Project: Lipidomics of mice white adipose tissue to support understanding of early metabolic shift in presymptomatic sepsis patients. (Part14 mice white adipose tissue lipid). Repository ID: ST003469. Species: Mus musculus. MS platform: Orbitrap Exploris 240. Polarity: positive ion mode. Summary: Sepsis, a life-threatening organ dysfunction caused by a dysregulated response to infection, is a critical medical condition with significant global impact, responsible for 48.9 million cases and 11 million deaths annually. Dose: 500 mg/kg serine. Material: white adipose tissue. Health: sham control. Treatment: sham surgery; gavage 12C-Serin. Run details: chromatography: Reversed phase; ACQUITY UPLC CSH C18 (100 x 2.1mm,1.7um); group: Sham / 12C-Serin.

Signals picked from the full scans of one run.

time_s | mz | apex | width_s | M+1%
939 | 915.684 | 1.2e7 | 5 | 62
939 | 936.802 | 1.0e7 | 4 | 67
945 | 952.275 | 2.1e7 | 4 | 184
945 | 1304.439 | 9.0e6 | 3 | 117
947 | 792.708 | 9.6e6 | 5 | 55
948 | 823.679 | 9.0e6 | 4 | 54
948 | 818.723 | 3.0e7 | 5 | 57
948 | 874.784 | 8.9e6 | 5 | 55
949 | 920.770 | 9.6e6 | 5 | 61
950 | 849.694 | 1.7e7 | 5 | 60
950 | 886.786 | 1.1e7 | 5 | 63
951 | 844.739 | 9.6e7 | 7 | 60
951 | 900.799 | 1.9e7 | 7 | 59
952 | 875.710 | 2.6e7 | 7 | 63
952 | 927.820 | 2.5e7 | 7 | -
952 | 912.802 | 2.2e7 | 7 | 64
952 | 891.684 | 1.2e7 | 5 | 58
952 | 870.754 | 2.4e8 | 7 | -
952 | 872.762 | 5.3e7 | 7 | 23
953 | 989.283 | 1.8e7 | 3 | 192
955 | 896.770 | 6.4e8 | 4 | 63
955 | 871.758 | 1.5e8 | 7 | -
955 | 952.833 | 8.4e7 | 4 | 66
955 | 926.816 | 4.3e7 | 7 | -
955 | 938.817 | 3.5e7 | 5 | 61
955 | 924.801 | 3.5e7 | 5 | 64
955 | 901.725 | 3.4e7 | 6 | 63
955 | 917.700 | 1.6e7 | 6 | 60
955 | 202.078 | 9.9e6 | 5 | 14
956 | 928.824 | 8.5e6 | 8 | -
956 | 700.628 | 1.1e7 | 8 | 49
957 | 920.770 | 1.2e7 | 5 | 65
958 | 922.785 | 1.2e7 | 8 | -
961 | 1026.794 | 2.7e7 | 3 | 144
961 | 858.755 | 1.4e7 | 6 | 61
961 | 1026.293 | 1.3e7 | 3 | -
962 | 884.770 | 1.1e7 | 5 | 62
965 | 922.786 | 2.0e7 | 5 | 71
965 | 794.723 | 1.3e7 | 4 | 56
966 | 825.694 | 1.0e7 | 4 | 60
966 | 862.786 | 8.9e6 | 5 | 61
967 | 876.800 | 2.1e7 | 5 | 57
967 | 820.739 | 1.0e8 | 5 | 58
967 | 888.802 | 2.6e7 | 5 | 58
967 | 851.710 | 2.2e7 | 4 | 58
968 | 846.754 | 4.4e8 | 5 | 60
968 | 902.816 | 6.0e7 | 5 | 64
969 | 1063.803 | 1.5e7 | 4 | 184
969 | 877.725 | 2.2e7 | 8 | 63
970 | 893.699 | 9.3e6 | 8 | 61
971 | 872.770 | 1.1e9 | 5 | 60
971 | 928.832 | 2.0e8 | 5 | 63
971 | 914.817 | 3.2e7 | 7 | 71
971 | 202.078 | 1.9e7 | 7 | 12
971 | 898.785 | 1.2e9 | 4 | 62
971 | 954.848 | 1.8e8 | 5 | 67
972 | 940.833 | 3.2e7 | 5 | 68
972 | 926.815 | 2.7e7 | 6 | 62
973 | 924.801 | 2.8e7 | 5 | 64
973 | 903.741 | 2.6e7 | 5 | 61
973 | 922.785 | 1.3e7 | 3 | 62
973 | 919.716 | 1.2e7 | 7 | 56
973 | 896.771 | 8.9e6 | 3 | 60
976 | 1100.812 | 1.6e7 | 3 | 141
977 | 834.754 | 1.3e7 | 5 | 61
978 | 860.770 | 3.1e7 | 5 | 60
978 | 916.832 | 9.9e6 | 4 | 65
978 | 865.726 | 9.0e6 | 5 | 59
979 | 886.786 | 2.2e7 | 5 | 62
983 | 1137.821 | 1.1e7 | 3 | 141
983 | 853.726 | 1.7e7 | 4 | 63
984 | 822.755 | 8.1e7 | 3 | 57
985 | 890.818 | 1.9e7 | 6 | 62
985 | 878.811 | 1.7e7 | 6 | 52
985 | 848.770 | 4.4e8 | 5 | 58
985 | 879.742 | 2.0e7 | 8 | 63
986 | 904.832 | 8.9e7 | 5 | 59
986 | 916.833 | 3.6e7 | 6 | 65
987 | 874.786 | 1.3e9 | 5 | 62
987 | 930.848 | 2.2e8 | 5 | 65
987 | 202.078 | 2.1e7 | 5 | 11
987 | 900.801 | 8.2e8 | 5 | 63
987 | 956.864 | 1.2e8 | 5 | 70
989 | 926.817 | 6.6e7 | 4 | 57
989 | 942.848 | 2.4e7 | 7 | 65
990 | 905.757 | 1.9e7 | 6 | 66
994 | 862.786 | 1.5e7 | 5 | 59
995 | 888.802 | 1.9e7 | 5 | 66
1001 | 881.757 | 2.1e7 | 7 | 62
1001 | 892.833 | 8.9e6 | 5 | 65
1002 | 876.801 | 5.0e8 | 4 | 62
1002 | 850.786 | 1.6e8 | 4 | 60
1002 | 932.864 | 9.1e7 | 5 | 66
1002 | 906.847 | 3.6e7 | 4 | 55
1002 | 918.849 | 2.5e7 | 5 | 64
1002 | 202.078 | 9.4e6 | 5 | 12
1003 | 902.817 | 3.6e8 | 5 | 62
1003 | 958.880 | 5.9e7 | 5 | 65
1003 | 928.833 | 6.5e7 | 4 | 63
1003 | 944.864 | 1.7e7 | 6 | 73
1003 | 984.895 | 8.8e6 | 5 | 72
1005 | 907.772 | 1.8e7 | 7 | 70
1018 | 904.833 | 3.2e7 | 4 | 64
1018 | 960.895 | 1.3e7 | 5 | 67
1018 | 930.849 | 1.3e7 | 5 | 65
1018 | 878.817 | 1.2e7 | 3 | 64
1018 | 909.788 | 8.9e6 | 5 | 63
